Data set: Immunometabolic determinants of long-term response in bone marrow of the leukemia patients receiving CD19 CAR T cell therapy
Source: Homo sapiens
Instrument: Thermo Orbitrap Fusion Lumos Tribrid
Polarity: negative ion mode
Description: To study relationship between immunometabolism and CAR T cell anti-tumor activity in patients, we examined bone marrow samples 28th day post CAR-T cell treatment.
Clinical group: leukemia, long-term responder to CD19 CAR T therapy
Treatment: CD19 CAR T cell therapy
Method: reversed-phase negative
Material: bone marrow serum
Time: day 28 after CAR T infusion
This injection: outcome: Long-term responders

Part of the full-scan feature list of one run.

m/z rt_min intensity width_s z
475.307 9.78 1.6e6 3 -
524.278 9.79 1.7e7 3 1
512.300 9.80 5.9e6 4 1
452.279 9.80 1.9e6 4 1
500.279 9.85 2.9e7 2 1
233.155 9.87 2.5e6 3 -
824.545 9.87 1.8e6 102 -
556.326 9.87 1.6e6 3 1
476.278 9.89 2.3e7 3 1
453.323 9.91 1.4e6 2 -
221.155 9.91 1.3e6 3 -
343.228 9.94 1.5e6 3 -
805.579 9.97 3.5e6 90 -
538.315 9.99 1.2e7 6 1
478.294 9.99 3.1e6 6 1
319.228 10.01 6.2e6 2 1
612.331 10.04 1.5e7 4 1
552.310 10.04 3.1e6 4 1
802.561 10.07 1.2e7 85 1
804.575 10.07 7.9e6 81 -
854.592 10.07 2.9e6 81 1
367.158 10.08 4.2e7 12 1
830.591 10.08 6.4e6 83 1
828.576 10.08 5.5e6 78 1
745.552 10.08 2.4e6 81 1
826.560 10.08 1.6e6 71 -
435.146 10.08 1.2e6 12 1
526.294 10.13 1.2e6 2 -
588.331 10.15 6.3e7 4 1
528.310 10.15 1.4e7 4 1
656.319 10.15 1.8e6 4 1
578.302 10.15 1.4e6 4 1
660.262 10.15 1.2e6 4 1
452.279 10.20 1.6e7 3 1
250.145 10.24 8.4e6 3 1
489.359 10.27 1.9e6 2 1
554.302 10.27 1.8e6 6 1
713.262 10.27 1.7e6 6 1
564.331 10.28 8.6e7 6 1
632.319 10.28 2.2e6 6 1
712.262 10.28 1.5e6 6 -
504.310 10.29 2.3e7 6 1
1083.664 10.29 2.4e6 4 1
636.262 10.29 1.4e6 6 1
526.315 10.30 2.5e6 6 1
365.270 10.34 2.9e6 2 -
478.294 10.35 9.4e6 3 1
614.347 10.35 1.4e6 5 1
311.169 10.37 2.9e6 30 1
249.150 10.38 1.8e6 3 -
481.354 10.43 1.7e6 3 -
436.284 10.44 2.9e6 4 1
508.341 10.45 4.9e6 15 1
568.362 10.46 1.8e7 16 1
147.921 10.47 1.4e6 71 -
193.927 10.51 1.4e6 76 -
298.943 10.55 1.3e7 14 1
483.369 10.61 1.4e6 8 1
462.300 10.61 1.3e6 5 1
517.390 10.63 2.6e6 3 1
457.354 10.64 2.1e6 2 -
149.937 10.64 1.5e6 69 -
417.302 10.64 1.3e6 2 -
441.359 10.69 2.5e6 3 1
465.359 10.70 2.6e6 4 1
391.285 10.75 2.2e6 3 -
590.347 10.75 2.1e6 11 1
391.286 10.82 2.2e6 3 -
369.174 10.84 5.9e6 23 1
443.317 10.85 1.5e6 4 1
303.233 10.92 2.5e6 2 -
540.331 10.94 4.0e6 20 -
480.310 10.98 1.5e6 13 1
541.334 10.98 1.3e6 18 -
511.400 10.99 1.9e6 3 -
379.158 11.03 9.5e6 2 1
463.343 11.03 2.3e6 5 1
411.348 11.03 2.1e6 3 -
134.895 11.03 2.0e6 6 -
245.103 11.03 1.9e6 8 -
439.343 11.03 1.5e6 6 -
453.359 11.04 1.5e6 5 -
485.385 11.05 2.2e6 3 -
421.333 11.07 1.8e6 6 1
143.071 11.09 1.9e6 8 -
279.233 11.09 1.6e6 3 -
429.195 11.10 3.2e6 4 -
511.400 11.13 2.1e6 4 1
517.390 11.13 1.7e6 5 1
467.315 11.13 1.6e6 4 1
445.333 11.14 1.3e7 4 1
445.333 11.22 9.6e6 3 -
387.026 11.22 1.3e6 167 -
537.416 11.23 1.8e7 4 1
182.988 11.23 2.0e6 32 -
559.398 11.23 1.8e6 4 -
467.374 11.26 1.6e7 4 1
539.432 11.26 1.5e7 2 1
489.357 11.26 1.6e6 4 -
561.414 11.26 1.2e6 2 -
